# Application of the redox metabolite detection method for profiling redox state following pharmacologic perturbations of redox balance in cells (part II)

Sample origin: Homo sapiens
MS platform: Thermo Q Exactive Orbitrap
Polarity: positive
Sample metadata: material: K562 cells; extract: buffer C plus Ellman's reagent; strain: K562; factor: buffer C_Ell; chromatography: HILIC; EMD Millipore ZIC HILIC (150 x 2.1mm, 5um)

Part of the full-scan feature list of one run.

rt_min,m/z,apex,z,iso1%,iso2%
7.22,501.389,1.3e5,-,-,-
7.22,157.097,1.1e5,-,-,-
7.22,219.019,1.1e5,-,-,-
7.22,71.062,8.9e4,-,-,-
7.25,327.158,1.1e6,-,-,-
7.25,231.133,9.8e5,-,-,-
7.25,192.074,9.0e5,2,34,-
7.25,71.068,8.9e5,-,-,-
7.25,228.086,8.1e5,-,-,-
7.25,786.162,7.0e5,1,31,-
7.25,160.097,5.9e5,-,-,-
7.25,121.081,3.5e5,-,-,-
7.25,234.982,3.1e5,-,-,-
7.25,406.125,3.0e5,-,-,-
7.25,154.026,2.6e5,-,-,-
7.25,418.960,2.1e5,-,-,-
7.25,163.133,2.1e5,-,-,-
7.25,161.096,2.0e5,-,-,-
7.25,461.107,1.6e5,-,-,-
7.25,446.069,1.3e5,-,-,-
7.29,211.105,9.8e5,-,-,-
7.29,116.105,9.7e5,-,-,-
7.29,117.077,5.8e5,-,-,-
7.29,116.078,4.1e5,-,-,-
7.29,249.184,3.9e5,-,-,-
7.29,356.279,2.8e5,-,-,-
7.29,576.131,2.0e5,-,-,-
7.29,332.330,1.7e5,-,-,-
7.29,237.196,1.6e5,-,-,-
7.29,532.384,1.1e5,-,-,-
7.29,227.175,1.0e5,-,-,-
7.33,116.085,4.8e5,-,-,-
7.33,144.102,2.5e5,-,-,-
7.33,273.108,2.4e5,-,-,-
7.33,409.269,2.3e5,-,-,-
7.33,450.154,2.3e5,-,-,-
7.33,455.169,2.1e5,-,-,-
7.33,371.150,2.0e5,-,-,-
7.33,208.169,1.5e5,-,-,-
7.33,125.071,1.4e5,-,-,-
7.33,290.123,1.3e5,-,-,-
7.33,225.084,9.0e4,-,-,-
7.36,575.129,7.6e5,-,-,-
7.36,125.090,2.5e5,-,-,-
7.36,372.958,2.4e5,-,-,-
7.36,109.076,1.2e5,-,-,-
7.36,261.054,1.2e5,-,-,-
7.36,86.096,1.1e5,-,-,-
7.36,96.068,9.9e4,-,-,-
7.36,158.096,8.6e4,-,-,-
7.40,171.090,4.2e5,-,-,-
7.40,172.120,2.6e5,-,-,-
7.40,597.111,2.1e5,-,-,-
7.40,352.972,2.1e5,-,-,-
7.40,166.086,1.8e5,-,-,-
7.40,330.008,1.4e5,-,-,-
7.40,288.202,1.3e5,-,-,-
7.40,136.021,1.1e5,-,-,-
7.40,310.150,1.1e5,-,-,-
7.40,248.016,1.1e5,-,-,-
7.40,788.611,9.5e4,-,-,-
7.40,172.152,9.1e4,-,-,-
7.40,366.115,8.9e4,-,-,-
7.40,178.122,6.9e4,-,-,-
7.43,263.076,6.6e5,-,-,-
7.43,174.085,6.4e5,-,-,-
7.43,145.099,6.3e5,-,-,-
7.43,285.057,6.0e5,1,11,-
7.43,121.065,4.3e5,-,-,-
7.43,220.037,3.2e5,-,-,-
7.43,219.097,3.0e5,-,-,-
7.43,126.102,2.7e5,-,-,-
7.43,236.072,2.4e5,-,-,-
7.43,171.074,2.2e5,-,-,-
7.43,381.179,2.1e5,-,-,-
7.43,191.105,2.0e5,-,-,-
7.43,142.096,1.9e5,-,-,-
7.43,301.031,1.8e5,-,-,-
7.43,130.067,1.5e5,-,-,-
7.43,385.218,1.4e5,-,-,-
7.43,582.272,1.3e5,-,-,-
7.43,532.438,1.2e5,-,-,-
7.43,107.049,1.2e5,-,-,-
7.43,83.060,1.1e5,-,-,-
7.43,215.064,9.9e4,-,-,-
7.43,626.742,9.1e4,-,-,-
7.43,792.785,8.9e4,-,-,-
7.43,184.073,8.6e4,-,-,-
7.43,170.033,6.7e4,-,-,-
7.43,186.160,5.8e4,-,-,-
7.47,226.045,1.1e6,1,9,-
7.47,188.101,9.8e5,-,-,-
7.47,277.089,4.8e5,-,-,-
7.47,122.081,3.7e5,-,-,-
7.47,183.078,3.4e5,-,-,-
7.47,118.065,2.6e5,-,-,-
7.47,137.060,2.5e5,-,-,-
7.47,245.065,1.8e5,-,-,-
7.47,91.054,1.7e5,-,-,-
7.47,123.040,1.7e5,-,-,-
